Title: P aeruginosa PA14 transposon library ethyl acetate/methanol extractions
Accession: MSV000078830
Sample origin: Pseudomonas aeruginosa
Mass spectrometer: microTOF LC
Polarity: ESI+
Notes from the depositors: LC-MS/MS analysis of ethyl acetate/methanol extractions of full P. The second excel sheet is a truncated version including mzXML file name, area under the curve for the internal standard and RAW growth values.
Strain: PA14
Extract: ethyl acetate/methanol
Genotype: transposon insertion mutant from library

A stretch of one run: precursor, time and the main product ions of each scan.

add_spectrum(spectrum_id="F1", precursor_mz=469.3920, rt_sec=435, peaks={97.104: 632, 116.056: 867, 140.138: 492, 172.111: 3537, 208.086: 726, 237.045: 562, 258.040: 468, 272.205: 656, 286.933: 538, 311.292: 3537, 312.299: 1218, 315.216: 585, 328.328: 1827, 352.183: 702, 363.893: 538, 368.349: 10000, 369.355: 1874, 427.360: 468, 429.312: 445, 467.369: 1195})

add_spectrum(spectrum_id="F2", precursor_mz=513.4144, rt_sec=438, peaks={108.095: 9169, 143.016: 10000, 156.082: 8057, 453.457: 6111, 511.405: 9448})

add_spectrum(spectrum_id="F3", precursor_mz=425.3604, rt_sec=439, peaks={187.154: 621, 212.097: 649, 221.055: 593, 310.192: 961, 398.319: 537, 407.364: 734, 409.296: 537, 423.329: 10000, 425.354: 4802})

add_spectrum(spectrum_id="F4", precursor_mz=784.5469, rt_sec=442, peaks={107.071: 353, 118.087: 384, 122.098: 10000, 123.102: 2034, 124.090: 1545, 439.225: 228, 495.273: 446, 496.258: 550, 501.395: 208, 551.342: 706, 553.343: 228, 607.397: 726, 608.382: 291, 663.465: 415, 664.456: 488, 666.613: 259, 685.423: 259})

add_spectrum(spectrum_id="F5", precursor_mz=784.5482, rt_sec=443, peaks={118.084: 210, 119.996: 288, 121.996: 243, 122.097: 10000, 123.097: 1947, 124.093: 1305, 172.112: 232, 186.056: 221, 219.172: 354, 229.211: 243, 258.153: 266, 286.178: 299, 405.010: 310, 439.198: 719, 440.212: 232, 446.358: 276, 455.113: 221, 495.276: 952, 496.253: 343, 525.380: 243, 551.329: 299, 607.395: 764, 617.266: 210, 651.442: 288, 663.458: 310, 664.456: 232, 665.442: 243, 758.035: 310})

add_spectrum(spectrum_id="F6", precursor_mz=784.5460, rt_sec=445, peaks={122.098: 10000, 123.097: 3416, 124.089: 1013, 241.225: 544, 322.273: 525, 439.207: 1688, 457.142: 450, 495.267: 1370, 496.259: 900, 551.343: 244, 607.391: 394, 608.392: 375, 663.462: 563})

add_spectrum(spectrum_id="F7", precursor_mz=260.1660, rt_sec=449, peaks={130.065: 1132, 144.044: 553, 146.058: 895, 147.071: 1421, 159.062: 921, 162.059: 816, 163.111: 869, 168.082: 684, 172.080: 710, 174.056: 816, 175.063: 5762, 176.058: 737, 186.096: 842, 188.070: 2079, 189.069: 605, 198.096: 553, 200.102: 737, 202.091: 658, 238.955: 553, 258.150: 1263, 260.169: 10000})

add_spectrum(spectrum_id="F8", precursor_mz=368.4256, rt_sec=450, peaks={284.285: 551, 368.426: 10000})

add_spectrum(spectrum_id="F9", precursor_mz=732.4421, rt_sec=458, peaks={91.053: 318, 159.065: 467, 184.079: 596, 191.147: 378, 212.142: 437, 214.114: 417, 240.136: 556, 241.152: 596, 244.163: 318, 258.147: 1678, 260.161: 427, 274.175: 298, 288.196: 1182, 290.311: 387, 335.343: 328, 338.113: 784, 370.113: 616, 403.201: 387, 426.180: 745, 452.203: 566, 453.201: 407, 466.199: 318, 470.203: 646, 471.224: 348, 508.253: 705, 526.266: 5977, 527.268: 1350, 544.275: 437, 571.767: 298, 602.294: 338, 620.313: 328, 658.371: 546, 676.375: 1559, 677.391: 675, 678.390: 407, 732.436: 10000})

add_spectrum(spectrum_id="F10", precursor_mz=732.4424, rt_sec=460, peaks={118.063: 213, 158.060: 219, 159.067: 386, 175.018: 225, 184.074: 587, 198.086: 202, 240.134: 680, 241.145: 726, 258.149: 1555, 259.150: 386, 260.161: 213, 307.107: 236, 338.112: 662, 370.115: 334, 371.122: 253, 384.183: 207, 410.147: 346, 426.183: 685, 452.202: 599, 459.251: 248, 459.679: 202, 470.206: 374, 471.208: 403, 508.265: 351, 510.273: 443, 518.200: 219, 526.269: 5010, 527.275: 2108, 528.267: 276, 574.262: 225, 602.301: 409, 620.333: 340, 676.372: 1486, 677.378: 812, 728.477: 276, 732.438: 10000})

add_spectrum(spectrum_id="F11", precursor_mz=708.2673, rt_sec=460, peaks={205.044: 203, 299.027: 654, 301.023: 238, 317.041: 605, 319.033: 263, 333.062: 862, 335.057: 258, 383.075: 426, 385.073: 342, 415.098: 233, 417.119: 451, 419.151: 208, 433.117: 664, 435.120: 203, 595.149: 243, 651.207: 1224, 652.198: 352, 667.234: 10000, 667.749: 273, 668.240: 2566, 669.232: 2805, 670.237: 842, 671.208: 332, 685.247: 907, 686.249: 268, 687.249: 292})

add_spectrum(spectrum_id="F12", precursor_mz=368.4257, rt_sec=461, peaks={130.159: 10000, 312.326: 7500, 351.346: 8610})
